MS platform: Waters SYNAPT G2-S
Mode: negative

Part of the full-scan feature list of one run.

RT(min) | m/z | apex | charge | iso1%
2.08 | 391.161 | 7.2e2 | - | -
2.10 | 274.130 | 3.1e3 | - | -
2.10 | 195.066 | 2.5e3 | - | -
2.10 | 394.076 | 2.3e3 | - | -
2.10 | 191.035 | 1.8e3 | - | -
2.10 | 321.118 | 9.9e2 | - | -
2.10 | 172.097 | 9.2e2 | - | -
2.10 | 287.150 | 5.3e2 | - | -
2.10 | 262.076 | 5.0e2 | - | -
2.12 | 270.992 | 4.7e3 | 1 | 10
2.12 | 327.073 | 4.2e3 | - | -
2.12 | 364.017 | 4.1e3 | - | -
2.12 | 190.991 | 4.0e3 | - | -
2.12 | 388.170 | 3.0e3 | - | -
2.12 | 258.135 | 2.5e3 | - | -
2.12 | 327.108 | 2.3e3 | - | -
2.12 | 363.167 | 2.0e3 | - | -
2.12 | 189.113 | 1.8e3 | - | -
2.12 | 334.097 | 1.8e3 | - | -
2.12 | 317.034 | 1.5e3 | - | -
2.12 | 214.108 | 1.4e3 | - | -
2.12 | 429.141 | 1.4e3 | - | -
2.12 | 511.056 | 1.2e3 | - | -
2.12 | 336.113 | 1.0e3 | - | -
2.12 | 304.086 | 8.5e2 | - | -
2.12 | 349.097 | 7.1e2 | - | -
2.13 | 153.019 | 3.5e3 | - | -
2.13 | 315.018 | 1.4e3 | - | -
2.13 | 867.133 | 8.1e2 | - | -
2.13 | 626.084 | 7.7e2 | - | -
2.13 | 299.023 | 6.6e2 | - | -
2.13 | 681.157 | 5.0e2 | - | -
2.15 | 594.152 | 2.0e3 | - | -
2.15 | 775.002 | 1.8e3 | - | -
2.15 | 467.124 | 1.7e3 | - | -
2.15 | 800.194 | 1.5e3 | - | -
2.15 | 543.944 | 1.3e3 | - | -
2.15 | 106.042 | 1.1e3 | - | -
2.15 | 274.986 | 8.4e2 | - | -
2.15 | 769.207 | 7.8e2 | - | -
2.15 | 348.130 | 7.2e2 | - | -
2.15 | 147.045 | 7.0e2 | - | -
2.15 | 464.998 | 4.7e2 | - | -
2.17 | 491.034 | 3.9e3 | 1 | 23
2.17 | 245.603 | 3.8e3 | - | -
2.17 | 137.060 | 3.6e3 | - | -
2.17 | 218.997 | 3.2e3 | - | -
2.17 | 883.128 | 1.4e3 | - | -
2.17 | 703.205 | 1.4e3 | - | -
2.17 | 449.024 | 1.0e3 | - | -
2.17 | 769.171 | 9.5e2 | - | -
2.17 | 179.882 | 6.2e2 | - | -
2.17 | 259.119 | 6.2e2 | - | -
2.17 | 311.076 | 5.1e2 | - | -
2.19 | 375.131 | 2.6e3 | - | -
2.19 | 281.114 | 2.6e3 | - | -
2.19 | 661.184 | 1.8e3 | - | -
2.19 | 457.183 | 1.7e3 | - | -
2.19 | 634.193 | 1.4e3 | - | -
2.19 | 753.169 | 1.2e3 | - | -
2.19 | 736.193 | 5.3e2 | - | -
2.19 | 624.154 | 3.5e2 | - | -
2.20 | 159.066 | 4.2e3 | - | -
2.20 | 378.160 | 3.7e3 | - | -
2.20 | 463.090 | 2.6e3 | - | -
2.20 | 230.104 | 2.3e3 | - | -
2.20 | 129.055 | 1.8e3 | - | -
2.20 | 279.001 | 1.7e3 | - | -
2.20 | 385.116 | 1.5e3 | - | -
2.20 | 320.118 | 6.6e2 | - | -
2.23 | 261.089 | 4.7e3 | - | -
2.23 | 341.088 | 4.5e3 | - | -
2.23 | 307.086 | 4.0e3 | - | -
2.23 | 345.120 | 1.2e3 | - | -
2.23 | 212.285 | 9.4e2 | - | -
2.23 | 554.104 | 8.6e2 | - | -
2.23 | 628.171 | 4.1e2 | - | -
2.25 | 389.183 | 3.7e3 | - | -
2.25 | 193.035 | 3.1e3 | - | -
2.25 | 279.102 | 2.7e3 | - | -
2.25 | 257.049 | 1.8e3 | - | -
2.25 | 458.024 | 1.8e3 | - | -
2.25 | 695.131 | 1.4e3 | - | -
2.25 | 462.969 | 1.3e3 | - | -
2.25 | 291.960 | 1.2e3 | - | -
2.25 | 720.155 | 1.1e3 | - | -
2.25 | 403.161 | 1.0e3 | - | -
2.25 | 212.401 | 9.4e2 | - | -
2.25 | 212.381 | 8.0e2 | - | -
2.25 | 340.094 | 7.0e2 | - | -
2.25 | 333.121 | 6.0e2 | - | -
2.25 | 593.075 | 3.6e2 | - | -
2.27 | 612.178 | 1.7e3 | - | -
2.27 | 327.109 | 1.4e3 | - | -
2.27 | 482.001 | 1.4e3 | - | -
2.27 | 334.134 | 1.3e3 | - | -
2.27 | 482.171 | 1.2e3 | - | -
2.27 | 623.169 | 7.7e2 | - | -
2.27 | 645.182 | 7.5e2 | - | -
2.27 | 496.982 | 6.0e2 | - | -
